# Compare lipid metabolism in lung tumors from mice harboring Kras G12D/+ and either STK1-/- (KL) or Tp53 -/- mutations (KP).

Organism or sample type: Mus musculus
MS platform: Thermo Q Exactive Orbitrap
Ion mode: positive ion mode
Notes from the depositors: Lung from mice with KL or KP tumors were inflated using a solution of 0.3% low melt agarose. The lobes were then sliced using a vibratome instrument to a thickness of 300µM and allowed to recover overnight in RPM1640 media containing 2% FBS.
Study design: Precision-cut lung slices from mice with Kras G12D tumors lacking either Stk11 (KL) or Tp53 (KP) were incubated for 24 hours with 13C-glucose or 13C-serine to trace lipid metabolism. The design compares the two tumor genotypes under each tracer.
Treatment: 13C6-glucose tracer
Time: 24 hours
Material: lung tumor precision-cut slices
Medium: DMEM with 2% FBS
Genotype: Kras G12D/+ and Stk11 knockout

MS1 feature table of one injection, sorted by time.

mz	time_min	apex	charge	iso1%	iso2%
1426.391	17.51	1.4e6	-	-	-
913.841	17.52	1.9e6	-	-	-
1424.391	17.52	1.0e6	1	128	-
962.901	17.52	8.9e5	-	-	-
963.904	17.53	2.0e6	1	67	-
937.841	17.53	8.9e5	-	-	-
1428.389	17.53	7.8e5	1	63	40
868.781	17.53	6.6e5	-	-	-
908.776	17.55	6.8e5	1	36	-
954.759	17.56	5.2e6	-	-	-
970.734	17.56	1.4e6	-	-	-
1427.390	17.56	1.2e6	-	-	-
867.780	17.56	9.5e5	-	-	-
1006.873	17.56	8.5e5	1	54	-
1648.447	17.56	8.0e5	-	-	-
914.845	17.56	7.3e5	-	-	-
905.827	17.56	6.6e5	-	-	-
933.787	17.58	1.5e6	-	-	-
934.822	17.58	3.6e6	1	69	-
960.895	17.58	2.7e6	1	77	-
890.817	17.58	2.3e6	-	-	-
862.822	17.58	2.1e6	1	61	-
955.763	17.58	1.9e6	-	-	-
933.868	17.58	7.8e5	-	-	-
951.814	17.59	7.1e6	-	-	-
978.812	17.59	1.1e6	-	-	-
958.821	17.59	8.8e5	-	-	-
1647.448	17.59	7.5e5	-	-	-
912.838	17.60	3.0e6	-	-	-
563.540	17.60	1.0e6	-	-	-
965.911	17.60	7.7e5	-	-	-
862.786	17.61	6.2e6	1	59	-
889.761	17.61	1.2e6	1	67	-
1649.447	17.61	8.3e5	1	78	54
990.823	17.62	1.1e6	1	62	-
913.804	17.62	1.0e6	-	-	-
697.668	17.63	1.4e6	-	-	-
979.815	17.63	7.4e5	-	-	-
872.771	17.65	6.9e6	-	-	-
922.786	17.65	2.9e6	1	65	-
969.730	17.65	2.3e6	-	-	-
813.684	17.65	1.4e6	-	-	-
815.701	17.65	1.2e6	1	62	-
853.726	17.65	8.6e5	-	-	-
856.775	17.65	5.3e6	1	63	18
904.745	17.65	9.8e5	-	-	-
824.771	17.65	7.4e5	1	57	-
887.825	17.65	6.6e5	1	31	-
668.634	17.66	7.1e6	-	-	-
696.665	17.66	2.8e6	-	-	-
934.791	17.66	9.4e5	1	47	-
670.640	17.66	9.1e5	-	-	-
701.620	17.67	9.4e5	1	62	17
1202.335	17.69	3.4e6	1	118	-
669.637	17.69	3.4e6	-	-	-
774.712	17.69	1.2e6	1	48	-
905.757	17.71	2.1e6	-	-	-
1206.332	17.71	1.6e6	1	56	34
861.731	17.71	6.5e5	1	62	-
935.746	17.72	1.1e6	1	73	29
673.589	17.73	4.3e6	1	43	12
906.760	17.73	1.3e6	-	-	-
689.563	17.80	7.4e5	1	44	15
760.586	17.86	1.9e6	1	43	7
782.570	17.86	1.3e6	1	42	5
810.602	17.86	9.9e5	1	49	12
811.670	17.86	7.8e5	1	51	-
786.602	17.86	7.2e5	1	44	-
806.571	17.86	6.5e5	1	41	23
813.686	17.87	1.6e6	1	49	-
734.571	17.91	3.3e6	1	43	10
732.555	17.91	2.7e6	1	42	-
706.539	17.91	1.7e6	1	41	11
758.571	17.91	1.4e6	-	-	-
703.576	17.91	1.1e6	1	43	-
815.702	17.91	9.5e5	-	-	-
834.528	17.99	9.7e5	-	-	-
791.564	17.99	1.8e6	-	-	-
788.546	17.99	1.7e6	-	-	-
840.577	18.01	1.1e6	1	48	15
812.545	18.02	4.7e6	1	49	18
836.545	18.02	3.4e6	1	52	-
762.530	18.02	6.5e5	1	41	10
790.561	18.03	3.9e6	-	-	-
789.549	18.03	8.1e5	-	-	-
